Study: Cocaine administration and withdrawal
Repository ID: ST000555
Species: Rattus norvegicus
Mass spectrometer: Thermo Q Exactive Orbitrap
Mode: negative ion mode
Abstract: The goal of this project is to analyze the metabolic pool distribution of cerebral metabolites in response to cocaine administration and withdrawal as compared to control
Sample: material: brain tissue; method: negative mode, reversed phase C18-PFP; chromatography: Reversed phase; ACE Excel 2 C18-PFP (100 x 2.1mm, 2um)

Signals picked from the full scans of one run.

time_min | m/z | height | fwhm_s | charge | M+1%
4.91 | 236.2 | 2.8e4 | 2 | 1 | 20
4.91 | 381.4 | 2.8e4 | 2 | - | -
4.91 | 380.4 | 2.8e4 | 3 | - | -
4.91 | 520.4 | 1.8e4 | 2 | 1 | 27
4.91 | 195.2 | 1.2e4 | 2 | - | -
4.91 | 235.0 | 1.1e4 | 3 | - | -
4.91 | 223.2 | 9.0e3 | 3 | - | -
4.91 | 716.8 | 7.1e3 | 4 | - | -
4.91 | 672.9 | 6.9e3 | 2 | - | -
4.91 | 391.1 | 6.4e3 | 5 | - | -
4.91 | 257.2 | 1.8e4 | 2 | 1 | 12
4.91 | 307.2 | 1.1e4 | 2 | - | -
4.91 | 272.9 | 8.9e3 | 6 | - | -
4.91 | 837.6 | 5.8e3 | 2 | - | -
4.92 | 260.2 | 1.6e4 | 3 | - | -
4.92 | 187.2 | 1.1e4 | 3 | - | -
4.92 | 483.2 | 8.9e3 | 4 | - | -
4.92 | 563.3 | 8.6e3 | 2 | - | -
4.92 | 505.4 | 7.6e3 | 10 | - | -
4.92 | 415.2 | 6.0e3 | 5 | - | -
4.93 | 535.4 | 1.7e4 | 2 | - | -
4.93 | 183.1 | 1.6e4 | 2 | - | -
4.93 | 228.4 | 1.1e4 | 4 | - | -
4.93 | 390.3 | 7.1e3 | 3 | - | -
4.94 | 376.3 | 2.8e4 | 2 | 1 | 31
4.94 | 325.0 | 1.5e4 | 3 | - | -
4.94 | 297.1 | 1.3e4 | 2 | - | -
4.94 | 488.1 | 9.9e3 | 4 | - | -
4.95 | 250.2 | 1.7e4 | 2 | - | -
4.95 | 309.3 | 1.4e4 | 3 | - | -
4.95 | 342.2 | 5.7e3 | 3 | - | -
4.96 | 253.2 | 1.6e4 | 2 | 1 | 28
4.96 | 265.2 | 1.5e4 | 2 | - | -
4.96 | 407.2 | 1.4e4 | 2 | - | -
4.96 | 327.2 | 8.6e3 | 3 | - | -
4.97 | 319.3 | 1.3e4 | 2 | - | -
4.97 | 457.3 | 8.0e3 | 2 | 1 | 49
4.97 | 908.0 | 7.1e3 | 3 | - | -
4.97 | 358.2 | 6.1e3 | 3 | - | -
4.97 | 399.1 | 2.0e4 | 3 | - | -
4.97 | 311.3 | 1.8e4 | 6 | - | -
4.97 | 301.2 | 9.3e3 | 3 | - | -
4.97 | 207.2 | 7.9e3 | 3 | - | -
4.97 | 765.6 | 6.0e3 | 2 | - | -
4.98 | 449.3 | 2.3e4 | 2 | 1 | 42
4.98 | 400.4 | 1.2e4 | 2 | - | -
4.98 | 344.2 | 8.7e3 | 5 | - | -
4.98 | 583.3 | 6.5e3 | 3 | - | -
4.98 | 374.2 | 6.4e3 | 3 | - | -
4.98 | 322.3 | 5.9e3 | 3 | - | -
4.99 | 497.3 | 4.0e4 | 3 | 1 | 34
4.99 | 248.2 | 2.7e4 | 3 | - | -
4.99 | 536.4 | 2.1e4 | 2 | 1 | 23
4.99 | 325.3 | 1.8e4 | 3 | - | -
4.99 | 519.3 | 1.7e4 | 3 | 1 | 48
4.99 | 277.1 | 1.6e4 | 2 | - | -
4.99 | 475.2 | 1.5e4 | 2 | - | -
4.99 | 602.2 | 1.2e4 | 2 | - | -
4.99 | 191.2 | 7.5e3 | 2 | - | -
4.99 | 926.8 | 6.8e3 | 4 | - | -
4.99 | 625.2 | 6.2e3 | 5 | 1 | 42
4.99 | 990.4 | 6.0e3 | 3 | - | -
4.99 | 977.3 | 6.0e3 | 3 | - | -
4.99 | 643.1 | 5.8e3 | 2 | - | -
5.00 | 195.2 | 3.5e4 | 2 | 1 | 15
5.00 | 422.3 | 3.4e4 | 2 | - | -
5.00 | 486.4 | 9.4e3 | 2 | - | -
5.00 | 550.4 | 6.5e3 | 5 | - | -
5.00 | 888.3 | 5.8e3 | 4 | - | -
5.00 | 444.3 | 3.0e4 | 2 | - | -
5.00 | 464.3 | 2.9e4 | 2 | 1 | 33
5.00 | 759.9 | 1.9e4 | 2 | - | -
5.00 | 761.0 | 1.5e4 | 3 | - | -
5.00 | 803.2 | 1.4e4 | 1 | - | -
5.00 | 467.2 | 1.4e4 | 4 | - | -
5.00 | 343.3 | 1.3e4 | 3 | - | -
5.00 | 594.5 | 8.3e3 | 3 | - | -
5.00 | 484.7 | 7.9e3 | 5 | - | -
5.00 | 868.2 | 6.6e3 | 6 | 1 | 85
5.00 | 900.3 | 6.3e3 | 4 | - | -
5.00 | 969.0 | 5.9e3 | 6 | - | -
5.00 | 500.3 | 5.9e3 | 2 | - | -
5.01 | 904.4 | 2.5e4 | 2 | 1 | 33
5.01 | 401.3 | 2.5e4 | 3 | 1 | 40
5.01 | 510.6 | 1.8e4 | 3 | - | -
5.01 | 915.2 | 1.7e4 | 1 | - | -
5.01 | 898.9 | 8.3e3 | 3 | - | -
5.01 | 443.3 | 8.2e3 | 2 | - | -
5.01 | 504.3 | 7.9e3 | 3 | - | -
5.01 | 437.3 | 6.5e3 | 4 | - | -
5.01 | 864.2 | 6.0e3 | 5 | - | -
5.01 | 980.3 | 5.8e3 | 5 | - | -
5.02 | 453.1 | 2.0e4 | 2 | - | -
5.02 | 539.1 | 1.9e4 | 3 | - | -
5.02 | 943.4 | 1.9e4 | 3 | 1 | 77
5.02 | 429.3 | 1.8e4 | 2 | - | -
5.02 | 921.0 | 1.6e4 | 3 | - | -
5.02 | 903.4 | 1.4e4 | 2 | - | -
5.02 | 859.5 | 1.4e4 | 2 | 1 | 79
5.02 | 574.9 | 1.3e4 | 3 | - | -
5.02 | 513.3 | 1.2e4 | 5 | - | -
5.02 | 454.1 | 1.1e4 | 2 | - | -
5.02 | 895.4 | 6.6e3 | 4 | - | -
5.02 | 845.8 | 6.3e3 | 5 | - | -
5.02 | 965.4 | 6.1e3 | 2 | - | -
5.02 | 292.1 | 3.5e4 | 2 | - | -
5.02 | 239.2 | 3.3e4 | 2 | - | -
5.02 | 447.2 | 3.2e4 | 2 | 1 | 38
5.02 | 257.3 | 3.1e4 | 2 | - | -
5.02 | 313.3 | 1.3e4 | 7 | - | -
5.02 | 596.9 | 1.3e4 | 2 | 1 | 52
5.02 | 217.2 | 1.2e4 | 2 | - | -
5.02 | 814.9 | 9.0e3 | 3 | - | -
5.02 | 619.1 | 8.2e3 | 2 | - | -
5.02 | 512.5 | 7.7e3 | 3 | - | -
5.02 | 530.8 | 7.6e3 | 3 | - | -
5.02 | 556.2 | 7.1e3 | 4 | - | -
5.02 | 883.9 | 6.8e3 | 3 | - | -
5.02 | 620.2 | 5.7e3 | 8 | - | -
5.03 | 211.2 | 2.0e4 | 3 | 1 | 18
5.03 | 215.2 | 2.0e4 | 2 | - | -
5.03 | 300.1 | 1.2e4 | 2 | - | -
5.03 | 532.3 | 8.1e3 | 3 | - | -
5.03 | 511.5 | 7.4e3 | 4 | - | -
5.03 | 531.2 | 6.6e3 | 2 | - | -
5.03 | 629.4 | 6.3e3 | 2 | - | -
5.03 | 348.8 | 5.7e3 | 4 | - | -
5.04 | 227.2 | 4.1e4 | 2 | - | -
5.04 | 851.1 | 3.8e4 | 3 | - | -
5.04 | 235.2 | 3.2e4 | 3 | - | -
5.04 | 299.0 | 3.2e4 | 2 | - | -
5.04 | 449.2 | 2.5e4 | 2 | - | -
5.04 | 927.5 | 1.1e4 | 3 | - | -
5.04 | 356.2 | 7.2e3 | 8 | - | -
5.04 | 711.2 | 6.6e3 | 3 | - | -
5.05 | 607.4 | 2.3e4 | 3 | 1 | 53
5.05 | 324.3 | 9.1e3 | 3 | - | -
5.05 | 996.3 | 9.1e3 | 4 | - | -
5.05 | 538.5 | 8.9e3 | 3 | - | -
5.05 | 925.1 | 8.5e3 | 3 | - | -
5.05 | 533.4 | 8.2e3 | 4 | - | -
5.05 | 887.1 | 7.5e3 | 3 | - | -
5.05 | 539.9 | 6.8e3 | 5 | - | -
5.05 | 258.2 | 6.7e3 | 6 | - | -
5.05 | 378.2 | 6.7e3 | 3 | - | -
5.05 | 437.0 | 6.1e3 | 11 | - | -
5.05 | 451.3 | 6.1e3 | 6 | - | -
5.05 | 509.4 | 6.0e3 | 9 | - | -
5.05 | 335.2 | 1.9e4 | 3 | - | -
5.05 | 393.1 | 1.8e4 | 3 | - | -
5.05 | 250.8 | 1.2e4 | 2 | - | -
5.05 | 417.2 | 1.1e4 | 2 | - | -
5.05 | 537.2 | 1.1e4 | 2 | - | -
5.05 | 476.3 | 8.5e3 | 3 | - | -
5.05 | 948.8 | 8.2e3 | 3 | - | -
5.05 | 882.6 | 7.9e3 | 2 | - | -
5.05 | 354.4 | 7.2e3 | 11 | - | -
5.05 | 389.2 | 6.9e3 | 7 | - | -
5.06 | 230.2 | 1.4e4 | 2 | 1 | 22
5.06 | 855.5 | 9.6e3 | 3 | - | -
5.06 | 312.3 | 7.4e3 | 7 | - | -
5.06 | 559.1 | 7.0e3 | 7 | - | -
5.06 | 704.2 | 6.8e3 | 3 | - | -
5.06 | 441.3 | 6.7e3 | 5 | - | -
5.06 | 722.9 | 6.2e3 | 3 | - | -
5.06 | 386.3 | 5.7e3 | 8 | - | -
5.06 | 582.4 | 5.6e3 | 8 | - | -
5.07 | 353.2 | 1.5e4 | 3 | - | -
5.07 | 459.4 | 1.1e4 | 5 | - | -
5.07 | 434.2 | 8.2e3 | 3 | - | -
5.07 | 954.5 | 7.8e3 | 3 | - | -
5.07 | 564.2 | 7.7e3 | 3 | - | -
5.07 | 194.1 | 3.2e4 | 2 | - | -
5.07 | 291.3 | 1.7e4 | 6 | - | -
5.07 | 773.4 | 1.6e4 | 3 | - | -
5.07 | 907.9 | 1.2e4 | 3 | - | -
5.07 | 679.4 | 9.9e3 | 3 | - | -
5.07 | 413.3 | 8.4e3 | 6 | - | -
5.07 | 572.1 | 7.7e3 | 3 | - | -
5.07 | 149.1 | 7.1e3 | 2 | - | -
5.07 | 418.4 | 6.9e3 | 8 | - | -
5.07 | 577.3 | 6.5e3 | 4 | - | -
5.07 | 205.2 | 6.4e3 | 4 | - | -
5.07 | 909.3 | 5.7e3 | 4 | - | -
5.08 | 185.1 | 2.9e4 | 3 | 1 | 16
5.08 | 361.0 | 2.5e4 | 2 | - | -
5.08 | 229.0 | 1.6e4 | 10 | - | -
5.08 | 896.6 | 1.2e4 | 5 | - | -
5.08 | 357.3 | 9.4e3 | 4 | - | -
5.08 | 444.5 | 8.6e3 | 5 | - | -
5.08 | 495.3 | 7.9e3 | 3 | - | -
5.08 | 889.4 | 7.5e3 | 6 | - | -
5.08 | 286.7 | 7.4e3 | 3 | - | -
5.08 | 525.3 | 6.7e3 | 5 | - | -
5.08 | 458.5 | 6.0e3 | 4 | - | -
5.09 | 383.3 | 9.4e3 | 5 | - | -
5.09 | 516.5 | 8.6e3 | 3 | - | -
5.09 | 480.5 | 7.1e3 | 7 | - | -
5.09 | 370.4 | 6.6e3 | 5 | - | -
5.09 | 621.2 | 5.8e3 | 6 | - | -
